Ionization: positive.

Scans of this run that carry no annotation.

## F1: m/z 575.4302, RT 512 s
strong (>30%): 317.1740 318.1761 319.1875 573.4144 575.4240
medium (5-30%): 199.1681 279.2774 282.2803 320.1924 572.0164 572.4671 573.5063
weak (<5%): 111.1163 117.0870 318.1404 418.3297 572.6793 573.7322

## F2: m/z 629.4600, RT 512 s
strong (>30%): 627.4860 629.4590
medium (5-30%): 79.0636 101.0974 117.0797 130.0956 135.1139 137.1017 197.0650 303.1820 329.2322 368.3286 583.5316 625.0589 626.4122 626.4754 626.9315 627.3604

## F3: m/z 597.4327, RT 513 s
strong (>30%): 597.4322
medium (5-30%): 282.2767 283.2831 296.2597 317.1727 318.1672 325.3260 561.3673 594.5007 595.4497 595.5359
weak (<5%): 137.0986 190.1372 326.3026 345.1989 410.3463 577.5237 594.9148

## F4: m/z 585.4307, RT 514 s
strong (>30%): 585.4269
medium (5-30%): 135.0771 142.1681 282.2798 293.7042 314.2807 317.1772 329.2004 372.2429 372.2902 411.3491 476.0082 558.0174 582.4594 582.6910 583.3605 583.4043 583.4756

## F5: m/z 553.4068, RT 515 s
strong (>30%): 553.4090
medium (5-30%): 107.0655 129.0628 131.0827 159.1159 197.0980 268.2330 269.1310 293.2132 299.1357 350.2886 506.4752 507.4471 550.5003 550.6279 551.3448 551.4416 551.5474

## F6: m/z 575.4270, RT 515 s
strong (>30%): 317.1739 319.1887 573.4136 575.4229
medium (5-30%): 177.1186 281.2943 295.2677 297.2941 318.1813 320.1941 398.3339 460.3087 572.4254 572.4864
weak (<5%): 197.1464 199.1880 278.2332 393.2548

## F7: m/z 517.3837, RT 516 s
strong (>30%): 233.1190 517.3849
medium (5-30%): 173.0775 189.1589 216.1825 217.1266 235.1298 297.0735 310.3084 331.1865 363.2886 475.3391 476.2905 500.3392 514.9941 515.3559 515.3861 515.4448

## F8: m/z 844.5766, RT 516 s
strong (>30%): 844.5812
medium (5-30%): 99.0807 108.0833 139.0415 173.0817 199.2047 246.8433 273.2132 441.3004 776.6204 828.5269 840.5743 841.2114 841.5490 842.0556 842.1069 842.5455 842.5919

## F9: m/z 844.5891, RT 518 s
strong (>30%): 844.5797
medium (5-30%): 101.0980 117.0627 273.1864 473.3439 511.3478 587.3522 840.5757 841.4417 841.5454 841.6063 842.1122 842.6093
weak (<5%): 186.1248 275.0685 301.2059 749.4737 842.7959

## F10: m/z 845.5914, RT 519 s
strong (>30%): 845.5869
medium (5-30%): 263.1926 531.3824 841.5862 842.1050 842.6235 842.6494 843.5634 844.0760
weak (<5%): 149.0547 178.1155 189.0535 251.1356 360.7402 521.3073 655.4069 741.9938 842.5598

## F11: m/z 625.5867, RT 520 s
strong (>30%): 622.0289 623.0323
medium (5-30%): 540.0071
weak (<5%): 243.9410 245.9363 246.9200 247.9312 269.9364 287.9483 331.9532 351.9586 393.9703 413.9789 455.9849 475.9931 477.9900 558.0165 624.0320

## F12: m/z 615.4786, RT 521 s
strong (>30%): 613.4515 615.4729
medium (5-30%): 117.0907 153.1008 199.1471 204.9730 219.1538 227.2124 228.9092 232.9228 243.9441 245.9353 246.9185 259.1678 306.2209 333.1663 334.1732 337.2824

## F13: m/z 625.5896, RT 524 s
strong (>30%): 622.0274
medium (5-30%): 540.0059 623.0317
weak (<5%): 245.9359 246.9200 247.9298 254.9245 269.9347 287.9489 289.9431 393.9687 413.9763 455.9871 475.9952 477.9895 541.0085 558.0156 624.0309

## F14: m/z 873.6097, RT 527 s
strong (>30%): 871.6448 873.6018
medium (5-30%): 99.0689 173.0854 204.1472 208.1434 227.1250 238.1682 244.1553 305.2226 335.2552 422.3832 487.3742 491.3688 869.5659 869.6370 870.6371 871.1184

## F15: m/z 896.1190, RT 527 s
strong (>30%): 894.6135 896.1163
medium (5-30%): 201.1455 205.1613 213.0690 215.1514 267.1821 303.2608 307.1932 486.3526 487.2308 488.3380 511.8651 539.3469 597.3873 892.6486 893.5984 894.1329

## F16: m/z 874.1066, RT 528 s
strong (>30%): 871.6130 872.6061 874.1106
medium (5-30%): 133.0745 142.0768 175.1355 244.1247 259.1612 262.1894 397.2748 398.2807 533.3228 565.3664 870.6506 871.1301 871.5303 872.1213 872.4800

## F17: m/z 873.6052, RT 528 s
strong (>30%): 873.6032
medium (5-30%): 108.0840 117.0907 204.1465 231.0660 255.1903 284.2080 311.3111 329.7483 345.2393 448.2990 615.4216 617.4709 780.8401 869.5886 870.6166 871.5804 871.6316

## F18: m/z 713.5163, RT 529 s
strong (>30%): 713.5170
medium (5-30%): 711.5156
weak (<5%): 99.0826 169.0901 190.8940 251.1725 412.3516 456.2466 496.3400 557.4038 642.9865 693.5645 696.4422 710.4646 710.5145 711.1603 711.4478 711.5726

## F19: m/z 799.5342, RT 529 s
strong (>30%): 799.5399
medium (5-30%): 185.0647 218.1039 365.0039 385.2376 457.2953 475.3305 519.3169 611.3552 633.4667 635.4658 795.5750 796.5885 797.4160 797.5080 797.5770 797.6277 798.0002

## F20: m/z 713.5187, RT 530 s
strong (>30%): 713.5159
medium (5-30%): 711.5674
weak (<5%): 115.0764 175.1367 205.1537 207.1334 214.1360 229.1476 279.1889 282.2780 383.2497 459.3256 709.4860 710.4302 710.4671 710.5887 711.4795 711.7612

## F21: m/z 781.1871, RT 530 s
strong (>30%): 781.1875
medium (5-30%): 101.0801 225.0440 267.9944 273.6946 285.0070 299.0645 335.2623 369.2379 371.1066 373.1009 454.9790 576.3990 773.8819 777.2299 777.5276 777.6022 778.5867

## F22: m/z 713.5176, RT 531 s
strong (>30%): 713.5194
medium (5-30%): 711.5203
weak (<5%): 173.1291 177.0909 183.1354 183.1729 186.1227 201.1574 301.1759 378.3231 411.3318 506.3517 681.4863 702.4798 709.5209 710.5239 711.4554 711.5927

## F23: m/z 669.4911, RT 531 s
strong (>30%): 669.4962
medium (5-30%): 265.1587 667.4291 667.4828 667.9718
weak (<5%): 135.0960 152.1037 283.2638 385.2187 390.3112 413.2653 416.2002 430.0876 526.9767 631.0078 666.1171 666.4236 667.3835

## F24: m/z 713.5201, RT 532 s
strong (>30%): 713.5181
medium (5-30%): 711.5234
weak (<5%): 137.1075 176.1362 189.1456 227.1964 278.1822 304.2107 333.1927 365.2214 429.2742 461.8555 583.4504 624.0865 684.4554 710.4278 710.5518 711.4818

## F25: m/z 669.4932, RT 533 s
strong (>30%): 669.4910
weak (<5%): 101.0789 157.1024 173.1638 175.1331 190.8938 196.1389 215.1471 233.1792 291.2260 389.2349 407.2509 596.9294 654.5823 666.1618 666.6168 667.4860 667.6125

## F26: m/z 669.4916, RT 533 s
strong (>30%): 669.4916
medium (5-30%): 667.4530 667.4952
weak (<5%): 77.0631 99.0827 109.0389 186.1257 233.1704 237.1577 275.0889 331.2226 383.2574 666.0837 666.4283 666.5010 666.5333 667.3381 667.4066

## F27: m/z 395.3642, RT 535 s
strong (>30%): 395.3674
medium (5-30%): 95.0824 97.1004 98.9881 109.0992 133.0903 135.1162 145.1073 147.1237 173.1348 174.1367 176.1527 237.1489 251.0547 273.2414 350.2425 377.2826 393.2277

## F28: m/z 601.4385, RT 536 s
strong (>30%): 317.1730 318.1800 411.3717 598.4598 598.9347 599.4649
medium (5-30%): 87.0458 170.1021 227.1873 233.1788 266.1989 308.2962 315.1697 319.1995 325.1571 327.3092 368.3267 599.3995

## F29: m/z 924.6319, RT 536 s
strong (>30%): 921.9959 924.6342
medium (5-30%): 136.0925 164.9614 206.1476 211.1011 300.7193 405.3109 453.3138 467.3089 731.9719 757.5662 791.0219 836.5742 839.5786 844.5414 920.4778 922.1866

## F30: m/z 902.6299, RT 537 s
strong (>30%): 902.6215
medium (5-30%): 99.0780 101.0961 135.0873 141.1652 261.1388 386.9721 393.0599 473.4283 491.4074 525.3479 640.3746 792.3679 814.4999 843.5670 899.6625 900.1389 900.6361

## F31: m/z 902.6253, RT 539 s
strong (>30%): 902.6219
medium (5-30%): 101.0968 117.0862 135.1017 175.1315 184.0654 383.2090 658.9721 900.6278 900.6764
weak (<5%): 164.0727 293.1780 309.2049 421.9606 489.3509 582.3471 899.6505 899.7527

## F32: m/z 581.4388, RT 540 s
strong (>30%): 581.4409
medium (5-30%): 282.2741 310.3148 578.5526 579.4166 579.5385
weak (<5%): 119.0802 177.0921 215.1459 224.1684 227.1417 233.0935 262.1030 281.2969 305.1772 453.3730 578.4155 578.5071

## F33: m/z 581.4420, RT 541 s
strong (>30%): 581.4424
medium (5-30%): 165.0904 282.2756 412.0231 424.3713 578.3909 578.5697 579.4372 579.5500
weak (<5%): 246.9085 247.1753 298.1674 341.2720 478.2466 578.4341 578.5186 579.4892 579.9119

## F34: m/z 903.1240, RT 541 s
strong (>30%): 901.6183 903.1208
medium (5-30%): 101.1133 139.0569 191.0959 205.0839 207.1181 463.1411 645.4683 722.9662 732.3527 771.5126 786.0186 851.0222 896.3480 899.6624 900.1556 900.6066

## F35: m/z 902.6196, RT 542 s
strong (>30%): 902.6176
medium (5-30%): 81.0685 108.0857 234.0891 291.2105 302.7104 357.2438 561.3577 573.3646 635.4676 805.0648 836.1061 843.8654 881.6035 898.6568 899.6575 900.1414 900.6425

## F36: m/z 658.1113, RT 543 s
strong (>30%): 101.0948 108.0911 403.2468 655.5235 658.1044
medium (5-30%): 117.0933 118.1091 157.1056 327.1454 338.2760 349.2570 352.1582 401.2407 621.4034 644.0894 654.9537 656.4663 656.5125

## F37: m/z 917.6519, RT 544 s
strong (>30%): 917.6497
medium (5-30%): 99.0438 244.1631 299.1608 310.1679 346.1802 433.3335 447.3312 513.3572 601.4462 631.4064 677.9651 703.4844 713.5970 879.6127 914.6384 915.5954 915.6708

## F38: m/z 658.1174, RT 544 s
strong (>30%): 108.0861 401.2387 403.2410 655.5065 656.5011 658.1104
medium (5-30%): 99.0919 204.1549 223.1186 272.1788 295.8559 396.3690 453.3112 478.3222 621.3628 650.7898 654.5361 655.9255

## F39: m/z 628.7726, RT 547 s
strong (>30%): 117.0918 209.1712 244.1757 455.2383 607.4105 614.4996 625.4785 625.6036 628.7706
medium (5-30%): 97.0623 115.0765 173.0775 185.1082 195.1463 206.1454 229.1913 288.9704 597.3600

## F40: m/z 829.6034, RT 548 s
strong (>30%): 829.6016
medium (5-30%): 629.4170 679.4425 826.6135 827.0643 827.5621 827.6244 827.7054
weak (<5%): 153.0915 225.8616 305.1908 465.3463 547.3364 609.0284 677.4733 699.4993 722.4938 811.6196

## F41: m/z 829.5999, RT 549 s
strong (>30%): 829.6036
medium (5-30%): 175.1339 199.0747 270.1346 413.1844 573.3691 600.5009 663.4337 743.0132 770.5057 771.5175 791.5229 825.6200 826.0593 826.5879 826.6456 827.6133 828.0473

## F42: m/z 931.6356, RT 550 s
strong (>30%): 931.6478
medium (5-30%): 99.0788 117.0889 148.0871 162.1233 190.8880 191.0984 233.1852 447.3270 631.3315 702.4655 707.9289 735.3179 749.5898 902.2333 927.6337 928.7067 929.6584

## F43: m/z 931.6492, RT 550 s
strong (>30%): 931.6476
medium (5-30%): 107.0853 115.0706 142.0977 150.0975 307.1634 383.7375 535.3856 605.3400 618.4141 759.3936 822.2234 895.3248 927.5819 927.6263 928.5983 928.6663 929.6813

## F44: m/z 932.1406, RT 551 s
strong (>30%): 932.1499
medium (5-30%): 166.1289 175.1334 203.0517 206.1422 217.1095 267.1224 367.1284 431.3500 468.7673 534.3697 762.5591 783.9967 853.5659 928.7234 929.6894 930.1702 930.6249

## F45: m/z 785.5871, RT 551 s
strong (>30%): 111.0054 117.0891 175.1332 227.1902 246.1096 283.2699 364.2899 386.2409 447.2847 501.2798 603.5302 687.5435 781.5844 782.1587 782.5897 783.5413 783.5844 783.9911

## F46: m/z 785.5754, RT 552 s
strong (>30%): 785.5757
medium (5-30%): 151.0782 161.0994 174.1011 255.2371 418.3078 494.9380 529.3188 781.5060 781.6074 781.8631 782.4730 782.5159 782.5837 783.5286 783.5852
weak (<5%): 147.1181 317.1678

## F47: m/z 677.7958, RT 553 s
strong (>30%): 677.7899
medium (5-30%): 117.0910 131.0776 137.1162 175.1339 181.1566 204.1624 237.1262 285.2075 563.3698 621.4193 625.0817 674.4731 675.4530 675.4944 675.5904 675.6337 676.1113

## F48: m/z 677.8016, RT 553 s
strong (>30%): 108.0866 119.0855 175.1279 235.1470 253.1558 340.7406 444.2723 524.8663 565.3623 625.9113 658.5032 665.3347 675.4280 675.5256 675.6000 676.1344
medium (5-30%): 225.1056 316.2331

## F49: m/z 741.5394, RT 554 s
strong (>30%): 741.5474
medium (5-30%): 81.0325 108.0857 186.1125 283.2610 307.1346 312.0929 451.5317 485.2897 486.2968 490.4237 598.1815 727.9814 738.4436 738.7586 739.4896 739.5487 739.5900

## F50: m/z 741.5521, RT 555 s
strong (>30%): 741.5501
medium (5-30%): 99.0375 207.0223 352.2947 401.2272 468.2899 485.2822 525.3722 685.4503 721.6373 737.5677 737.6328 738.5294 738.6075 739.1001 739.5097 739.5563 739.8520

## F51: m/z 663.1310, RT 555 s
strong (>30%): 81.0207 87.0428 101.0955 117.0895 233.1742 291.2235 302.1981 446.2687 659.4652 660.4559 660.5117 661.4667 661.4938
medium (5-30%): 303.2233 311.1530 368.3293 491.3056 660.9807

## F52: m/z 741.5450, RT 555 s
strong (>30%): 739.5172 741.5477
medium (5-30%): 108.0858 186.1254 247.8298 255.1724 273.1936 283.1462 329.2291 475.2948 485.2870 486.2878 487.3062 564.3199 737.8499 738.6824 739.0627 739.5699

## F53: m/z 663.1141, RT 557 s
strong (>30%): 108.0866 661.4531 661.5029 663.1166
medium (5-30%): 83.0161 102.0977 107.0867 111.0483 173.1091 177.1212 283.2635 313.3123 328.6861 400.2534 403.2458 438.3227 577.5187 660.5158

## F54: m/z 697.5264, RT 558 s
strong (>30%): 697.5227
medium (5-30%): 81.0307 115.0762 190.8967 191.9044 215.1524 233.1220 361.2807 481.3050 483.3350 656.9583 666.7749 694.5869 695.0011 695.4382 695.5582
weak (<5%): 285.8554 389.2643

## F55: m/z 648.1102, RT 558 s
strong (>30%): 87.0440 97.0643 108.0821 171.1203 196.1384 215.1501 244.1688 253.8479 276.1844 409.3606 483.3445 645.4894 646.4540 648.1141
medium (5-30%): 121.1032 158.0804 409.2727 646.4993

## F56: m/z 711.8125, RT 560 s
strong (>30%): 709.4656 711.8156
medium (5-30%): 179.0645 269.7037 287.2875 410.2568 411.1963 425.3092 543.8431 625.9436 653.0959 653.4314 666.3599 708.5050 709.4492 709.5200 709.7262 709.8293

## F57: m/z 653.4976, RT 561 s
strong (>30%): 653.4993
medium (5-30%): 95.0860 156.0935 173.1262 186.1266 209.1307 211.1379 215.1659 330.2213 396.3577 431.2830 447.2913 489.3255 518.3446 547.3599 602.9153 651.4264 651.5150

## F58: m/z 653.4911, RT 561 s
strong (>30%): 145.0621 159.1381 166.1254 230.0901 260.1656 281.1913 282.1734 308.2999 313.2336 314.8400 397.2714 437.2810 438.2797 497.2833 649.7755 650.4532 651.3962 651.5048

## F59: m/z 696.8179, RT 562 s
strong (>30%): 696.8112
medium (5-30%): 117.0909 168.0387 177.1187 190.9034 217.1572 224.1701 244.1660 260.1390 261.2219 383.1825 394.2327 398.2892 419.3260 441.3196 653.4197 693.0700 693.4856

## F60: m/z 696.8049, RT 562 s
strong (>30%): 175.1371 190.9045 389.2505 389.7706 696.7963
medium (5-30%): 81.0673 115.9641 204.1480 227.2102 255.1031 289.1047 291.2255 388.2457 456.3104 563.3716 653.4485 693.4647 694.4620

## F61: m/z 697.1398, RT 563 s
strong (>30%): 137.1080 190.9021 693.4715 695.1561 695.5402 697.1479
medium (5-30%): 108.0849 117.0889 133.0983 195.0624 277.1883 303.2096 403.2499 477.3176 517.5161 600.6381 694.5037 695.4873

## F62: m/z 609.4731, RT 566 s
strong (>30%): 609.4711
medium (5-30%): 85.1013 101.0591 217.0932 218.1950 259.1672 327.1823 340.3439 345.1698 409.2638 495.2853 539.4164 605.4221 606.4290 606.5895 607.3969 607.4814 607.6115

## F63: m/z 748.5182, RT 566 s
strong (>30%): 745.8405 748.5134
medium (5-30%): 117.0893 166.1320 223.0981 267.1682 416.9612 419.2665 430.2812 534.9528 564.3810 697.1645 705.5577 745.5149 745.5992 746.0403 746.1670 746.3082

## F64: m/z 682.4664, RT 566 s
strong (>30%): 682.4704
medium (5-30%): 137.1071 166.1274 175.1317 195.1683 195.8036 247.8273 264.1727 336.2566 360.2702 402.2315 457.8826 539.2970 597.4758 625.3824 645.2022 645.4468 679.5430

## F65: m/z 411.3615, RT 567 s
strong (>30%): 411.3650
weak (<5%): 81.0699 109.1002 119.0909 123.1198 142.0957 151.1442 161.0905 163.0998 177.1256 190.1227 227.1839 240.1818 257.0376 315.2997 377.2756 398.2867 409.1816

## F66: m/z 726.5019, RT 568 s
strong (>30%): 726.5016
medium (5-30%): 215.1474 283.2641 322.1915 367.2330 411.3661 453.7955 460.3119 469.2946 509.3323 621.4344 686.4334 723.4913 723.5485 723.6100 723.8655 723.9981 724.5161

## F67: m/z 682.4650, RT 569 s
strong (>30%): 682.4678
medium (5-30%): 101.0781 133.0799 150.1303 153.1390 166.1269 175.1352 233.0790 234.8331 271.8389 322.2369 364.2568 385.2550 401.2283 527.3852 678.6445 679.5264 680.5005

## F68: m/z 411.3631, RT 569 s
strong (>30%): 411.3653
medium (5-30%): 85.0980 95.0840 147.1152 173.0725 188.1386 196.0960 205.1960 217.1807 227.0283 263.1604 295.1438 307.1049 329.3221 335.0342 342.1904 367.1572 409.2777

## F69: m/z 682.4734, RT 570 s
strong (>30%): 682.4656
medium (5-30%): 89.0587 101.0982 151.1452 227.8200 228.1448 283.2646 284.2652 293.1745 305.1416 349.1928 395.3243 401.2438 451.3189 460.3069 679.4225 679.4750 680.4879

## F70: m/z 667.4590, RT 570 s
strong (>30%): 215.1444 291.2141 667.4573
medium (5-30%): 166.1322 169.1051 175.1300 196.1360 234.8426 266.1786 272.1834 325.2230 339.2308 525.3513 540.8353 649.0813 664.4317 665.5748 665.7932

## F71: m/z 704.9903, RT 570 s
strong (>30%): 704.9898
medium (5-30%): 107.0847 117.0922 190.9039 214.1392 215.1411 321.2341 368.3408 373.2437 380.2472 389.2476 399.2997 417.2553 619.9105 701.5079 701.8154 702.0093 703.4505

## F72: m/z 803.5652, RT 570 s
strong (>30%): 803.5615
medium (5-30%): 187.1482 217.0997 285.2742 331.2354 394.2390 483.2150 521.3138 523.3336 561.5302 628.1097 679.9752 734.9052 742.3266 799.6069 799.8877 800.6231 801.5843

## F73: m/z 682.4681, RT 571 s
strong (>30%): 682.4736
medium (5-30%): 115.0750 206.1460 401.2278 403.2477 524.3505 671.4866 679.9479
weak (<5%): 99.0541 141.0829 190.9017 235.1608 281.1321 309.1912 349.2109 402.2517 431.2776 564.3700

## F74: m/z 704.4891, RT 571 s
strong (>30%): 704.4890
medium (5-30%): 101.0850 117.0914 149.1005 190.8950 291.8586 302.7176 329.1623 390.3130 531.0400 618.9009 648.9361 679.0816 693.4913 700.9695 701.4999 702.0146 702.4937
